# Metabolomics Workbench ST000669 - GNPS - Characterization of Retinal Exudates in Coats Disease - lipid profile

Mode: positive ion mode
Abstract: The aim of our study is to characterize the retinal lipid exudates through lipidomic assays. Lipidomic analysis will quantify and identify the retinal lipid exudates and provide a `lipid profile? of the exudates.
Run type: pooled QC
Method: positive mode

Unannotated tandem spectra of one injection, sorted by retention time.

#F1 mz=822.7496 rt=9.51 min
x 60.0833 ab 17
x 74.0987 ab 9
x 102.1281 ab 367
x 184.0739 ab 73
x 185.0787 ab 12
x 423.3234 ab 19
x 551.4717 ab 21
x 639.5795 ab 29
x 762.5281 ab 31
x 763.5566 ab 25
x 763.6315 ab 8
x 764.5834 ab 8
x 787.6490 ab 13
x 805.7347 ab 13
x 805.7886 ab 32
x 819.6110 ab 67
x 820.0637 ab 13
x 822.7401 ab 1000

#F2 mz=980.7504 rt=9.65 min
x 291.2309 ab 84
x 655.4934 ab 115
x 963.7274 ab 1000
x 980.7556 ab 322

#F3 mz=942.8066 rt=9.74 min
x 201.1653 ab 57
x 203.1808 ab 54
x 267.2112 ab 72
x 269.2246 ab 65
x 285.2210 ab 96
x 287.2364 ab 56
x 337.2732 ab 216
x 339.2904 ab 51
x 595.4729 ab 40
x 597.4865 ab 655
x 605.5493 ab 222
x 621.4867 ab 802
x 623.4997 ab 1000
x 625.5166 ab 75
x 643.4675 ab 39
x 645.4850 ab 303
x 647.5034 ab 202
x 649.5054 ab 42
x 855.6966 ab 79
x 907.7681 ab 522
x 925.7208 ab 498

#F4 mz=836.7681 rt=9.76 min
x 88.1130 ab 308
x 184.0730 ab 17
x 521.4471 ab 9
x 523.4626 ab 10
x 549.4845 ab 109
x 563.4684 ab 8
x 577.5153 ab 345
x 605.5517 ab 15
x 653.5910 ab 11
x 716.4780 ab 8
x 777.5960 ab 11
x 819.7021 ab 16
x 836.7614 ab 1000

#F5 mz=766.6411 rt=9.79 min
x 265.2518 ab 30
x 465.3918 ab 33
x 467.4072 ab 1000
x 493.4231 ab 983
x 495.4388 ab 320
x 521.4546 ab 721
x 523.4700 ab 122
x 549.4860 ab 728
x 551.4973 ab 38
x 577.5162 ab 579
x 749.6630 ab 34

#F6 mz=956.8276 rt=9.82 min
x 59.0623 ab 85
x 88.1127 ab 574
x 285.2175 ab 92
x 605.5442 ab 144
x 619.5528 ab 97
x 623.5015 ab 292
x 635.4780 ab 118
x 635.5145 ab 116
x 637.5067 ab 118
x 655.4803 ab 80
x 657.5416 ab 140
x 797.6491 ab 220
x 797.6717 ab 121
x 798.6323 ab 187
x 798.6736 ab 552
x 855.7075 ab 376
x 874.6693 ab 429
x 874.6965 ab 1000
x 898.7164 ab 163
x 921.7425 ab 402
x 939.7768 ab 227
x 939.8148 ab 239

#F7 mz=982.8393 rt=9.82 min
x 88.1127 ab 70
x 132.1363 ab 7
x 184.0711 ab 7
x 291.2303 ab 19
x 647.5118 ab 9
x 656.4858 ab 43
x 657.5024 ab 13
x 881.6695 ab 21
x 881.7175 ab 69
x 895.7000 ab 21
x 897.6779 ab 17
x 900.6500 ab 8
x 900.7063 ab 141
x 905.7578 ab 13
x 922.6220 ab 11
x 923.6555 ab 11
x 924.6843 ab 8
x 947.6863 ab 8
x 964.6782 ab 11
x 965.7357 ab 206
x 965.8117 ab 8
x 982.8337 ab 1000

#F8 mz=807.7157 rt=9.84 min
x 59.0618 ab 117
x 184.0725 ab 44
x 521.4421 ab 11
x 525.4526 ab 9
x 527.4619 ab 9
x 534.4367 ab 11
x 547.4728 ab 12
x 553.4826 ab 5
x 562.4717 ab 11
x 578.5173 ab 6
x 720.5613 ab 23
x 748.4753 ab 9
x 748.5209 ab 10
x 748.5644 ab 7
x 797.6418 ab 29
x 807.7147 ab 1000

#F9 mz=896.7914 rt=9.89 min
x 261.2200 ab 48
x 262.2240 ab 36
x 263.2341 ab 38
x 337.2724 ab 32
x 338.2764 ab 42
x 573.4843 ab 39
x 574.4887 ab 94
x 575.4944 ab 100
x 595.4687 ab 29
x 596.4736 ab 117
x 597.4827 ab 351
x 598.4893 ab 742
x 599.4937 ab 1000
x 600.5051 ab 587
x 601.5078 ab 692
x 602.5193 ab 79
x 603.5236 ab 92
x 624.5064 ab 36
x 625.5059 ab 51
x 861.7216 ab 97
x 879.7316 ab 987
x 893.8928 ab 29

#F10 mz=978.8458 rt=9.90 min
x 60.0831 ab 6
x 102.1282 ab 237
x 369.3443 ab 6
x 876.6904 ab 7
x 877.6785 ab 9
x 925.7758 ab 19
x 932.7321 ab 6
x 943.7406 ab 8
x 943.7867 ab 34
x 943.8221 ab 6
x 960.8483 ab 9
x 961.7360 ab 12
x 961.8076 ab 16
x 978.8406 ab 1000

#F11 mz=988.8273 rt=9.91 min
x 88.1125 ab 121
x 599.4978 ab 17
x 653.5427 ab 8
x 677.5213 ab 7
x 821.5258 ab 6
x 824.6675 ab 10
x 901.7178 ab 8
x 907.5163 ab 39
x 921.5438 ab 9
x 925.5323 ab 8
x 925.5580 ab 7
x 928.6642 ab 41
x 929.6608 ab 11
x 953.6138 ab 17
x 953.7868 ab 9
x 953.8351 ab 8
x 971.6201 ab 9
x 971.7714 ab 17
x 988.8187 ab 1000

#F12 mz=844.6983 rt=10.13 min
x 243.2098 ab 24
x 261.2205 ab 55
x 263.2365 ab 33
x 285.2437 ab 30
x 313.2750 ab 52
x 337.2748 ab 21
x 339.2869 ab 25
x 521.4570 ab 35
x 523.4708 ab 253
x 545.4574 ab 353
x 547.4714 ab 1000
x 549.4867 ab 639
x 551.5005 ab 44
x 571.4705 ab 510
x 573.4865 ab 465
x 575.5006 ab 184
x 577.5172 ab 164
x 599.5026 ab 756
x 601.5181 ab 122
x 603.5366 ab 35
x 809.7028 ab 60
x 827.7077 ab 460

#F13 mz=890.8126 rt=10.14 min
x 88.1130 ab 348
x 575.5056 ab 31
x 577.5164 ab 138
x 578.5287 ab 13
x 579.5341 ab 65
x 591.4948 ab 10
x 603.5363 ab 63
x 605.5489 ab 13
x 617.5150 ab 12
x 789.6115 ab 7
x 873.7352 ab 36
x 887.9453 ab 8
x 890.8091 ab 1000

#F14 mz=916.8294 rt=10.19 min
x 59.0626 ab 9
x 88.1131 ab 340
x 573.4802 ab 15
x 575.4954 ab 27
x 577.5156 ab 15
x 599.4979 ab 25
x 601.5146 ab 38
x 603.5333 ab 66
x 604.5359 ab 8
x 605.5491 ab 148
x 615.4879 ab 8
x 617.5106 ab 10
x 899.7648 ab 41
x 916.8243 ab 1000

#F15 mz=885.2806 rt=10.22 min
x 264.2682 ab 110
x 563.5044 ab 346
x 564.5074 ab 183
x 580.8265 ab 537
x 581.8318 ab 307
x 585.4838 ab 215
x 586.5901 ab 90
x 587.4992 ab 375
x 588.5036 ab 194
x 589.5196 ab 160
x 597.4901 ab 137
x 599.5011 ab 246
x 600.5090 ab 177
x 611.5022 ab 132
x 612.8826 ab 251
x 613.8906 ab 115
x 625.5230 ab 92
x 866.8282 ab 588
x 867.7380 ab 163
x 867.8304 ab 270
x 877.7260 ab 235
x 885.2899 ab 1000

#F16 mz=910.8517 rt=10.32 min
x 262.2527 ab 113
x 264.2675 ab 123
x 287.2372 ab 90
x 563.5031 ab 382
x 565.5146 ab 229
x 577.5171 ab 153
x 587.5013 ab 73
x 589.5179 ab 955
x 591.5307 ab 255
x 599.4999 ab 69
x 601.5202 ab 87
x 611.5018 ab 287
x 612.6106 ab 193
x 613.5175 ab 269
x 623.5018 ab 310
x 625.5162 ab 189
x 630.6170 ab 304
x 637.5147 ab 211
x 651.5292 ab 103
x 828.7121 ab 231
x 892.8450 ab 1000
x 893.7570 ab 522

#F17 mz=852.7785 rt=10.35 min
x 184.0727 ab 7
x 264.2426 ab 6
x 549.4878 ab 9
x 550.4929 ab 35
x 551.4932 ab 86
x 552.4978 ab 116
x 553.5017 ab 111
x 554.5109 ab 72
x 555.5122 ab 41
x 575.4991 ab 9
x 576.5043 ab 63
x 577.5105 ab 134
x 578.5127 ab 229
x 579.5152 ab 161
x 580.5262 ab 54
x 581.5308 ab 38
x 604.5347 ab 7
x 605.5350 ab 19
x 606.5421 ab 27
x 607.5404 ab 23
x 835.7605 ab 11
x 852.7789 ab 1000

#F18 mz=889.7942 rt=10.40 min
x 59.0630 ab 55
x 263.2390 ab 18
x 265.2536 ab 17
x 575.4961 ab 114
x 577.5101 ab 122
x 589.5168 ab 20
x 590.5157 ab 43
x 591.5293 ab 28
x 592.5087 ab 10
x 592.5342 ab 17
x 601.5098 ab 134
x 602.5204 ab 29
x 603.5244 ab 41
x 607.5216 ab 8
x 633.6327 ab 8
x 788.5977 ab 8
x 788.6259 ab 11
x 857.7438 ab 12
x 871.8532 ab 10
x 872.7618 ab 10
x 872.7924 ab 11
x 889.7881 ab 1000

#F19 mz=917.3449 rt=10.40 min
x 611.8765 ab 124
x 612.8811 ab 1000
x 613.8887 ab 702
x 614.8929 ab 76
x 917.3381 ab 986

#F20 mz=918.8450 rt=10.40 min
x 88.1131 ab 87
x 612.8846 ab 98
x 613.8907 ab 1000
x 614.8948 ab 421
x 615.8954 ab 22
x 918.8382 ab 266

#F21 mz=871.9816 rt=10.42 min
x 184.0726 ab 153
x 339.2860 ab 51
x 550.4946 ab 81
x 551.5064 ab 193
x 573.4813 ab 257
x 573.5136 ab 99
x 574.4838 ab 100
x 575.5057 ab 1000
x 576.4962 ab 133
x 577.5128 ab 374
x 598.5034 ab 68
x 599.4819 ab 91
x 599.5035 ab 586
x 600.4886 ab 51
x 601.5169 ab 136
x 784.5577 ab 76
x 784.5870 ab 262
x 784.6169 ab 68
x 854.7139 ab 233
x 854.7385 ab 61
x 855.7401 ab 98
x 855.7629 ab 203

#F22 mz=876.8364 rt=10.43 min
x 263.2373 ab 38
x 264.2403 ab 31
x 265.2509 ab 28
x 575.5031 ab 307
x 576.5058 ab 813
x 577.5092 ab 1000
x 578.5208 ab 748
x 579.5237 ab 794
x 601.5187 ab 248
x 602.5204 ab 842
x 603.5244 ab 973
x 604.5366 ab 89
x 605.5397 ab 102
x 841.7481 ab 47
x 859.7642 ab 272
x 873.9805 ab 34

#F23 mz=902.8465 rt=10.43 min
x 263.2363 ab 24
x 265.2515 ab 24
x 576.5073 ab 21
x 577.5120 ab 36
x 578.5208 ab 38
x 579.5249 ab 40
x 599.5003 ab 35
x 600.5041 ab 123
x 601.5147 ab 389
x 602.5205 ab 840
x 603.5240 ab 1000
x 604.5362 ab 581
x 605.5395 ab 641
x 628.5372 ab 51
x 629.5401 ab 68
x 867.7681 ab 51
x 885.7778 ab 367
x 899.9152 ab 27

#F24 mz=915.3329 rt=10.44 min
x 609.8652 ab 37
x 610.8721 ab 431
x 611.8785 ab 452
x 612.8835 ab 278
x 613.8892 ab 101
x 614.8900 ab 13
x 915.3300 ab 1000

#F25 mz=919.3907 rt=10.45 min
x 612.8827 ab 47
x 613.8892 ab 572
x 614.8929 ab 1000
x 615.8967 ab 69

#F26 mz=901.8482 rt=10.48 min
x 263.2367 ab 37
x 265.2520 ab 31
x 339.2896 ab 39
x 340.2933 ab 23
x 575.5015 ab 22
x 576.5048 ab 40
x 577.5163 ab 68
x 578.5214 ab 114
x 599.5020 ab 133
x 600.5055 ab 258
x 601.5156 ab 688
x 602.5181 ab 1000
x 603.5317 ab 500
x 604.5337 ab 793
x 605.5498 ab 35
x 606.5515 ab 73
x 627.5320 ab 68
x 628.5361 ab 152
x 866.7639 ab 62
x 884.7747 ab 443
x 898.9150 ab 30

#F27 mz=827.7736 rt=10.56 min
x 184.0760 ab 19
x 523.4731 ab 35
x 524.4738 ab 47
x 525.4447 ab 16
x 525.4730 ab 36
x 526.4713 ab 30
x 551.4975 ab 141
x 552.5070 ab 248
x 553.5088 ab 484
x 554.5090 ab 471
x 580.5397 ab 20
x 580.5635 ab 10
x 581.5266 ab 15
x 582.5325 ab 47
x 827.7770 ab 1000

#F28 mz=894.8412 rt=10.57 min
x 59.0612 ab 9
x 88.1130 ab 213
x 264.2685 ab 8
x 549.5039 ab 11
x 551.5018 ab 14
x 552.5009 ab 7
x 577.3622 ab 15
x 577.5126 ab 24
x 578.5222 ab 20
x 597.4934 ab 11
x 614.6320 ab 13
x 829.6282 ab 8
x 829.6826 ab 12
x 859.7139 ab 6
x 877.7338 ab 24
x 877.8376 ab 7
x 891.9431 ab 5
x 891.9738 ab 5
x 894.8406 ab 1000

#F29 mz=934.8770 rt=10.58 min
x 60.0832 ab 10
x 88.1125 ab 10
x 102.1281 ab 436
x 605.5388 ab 10
x 934.8724 ab 1000

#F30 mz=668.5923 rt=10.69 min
x 135.1160 ab 21
x 147.1162 ab 28
x 161.1317 ab 31
x 162.1351 ab 21
x 369.3515 ab 402
x 370.3550 ab 1000
x 371.3586 ab 716
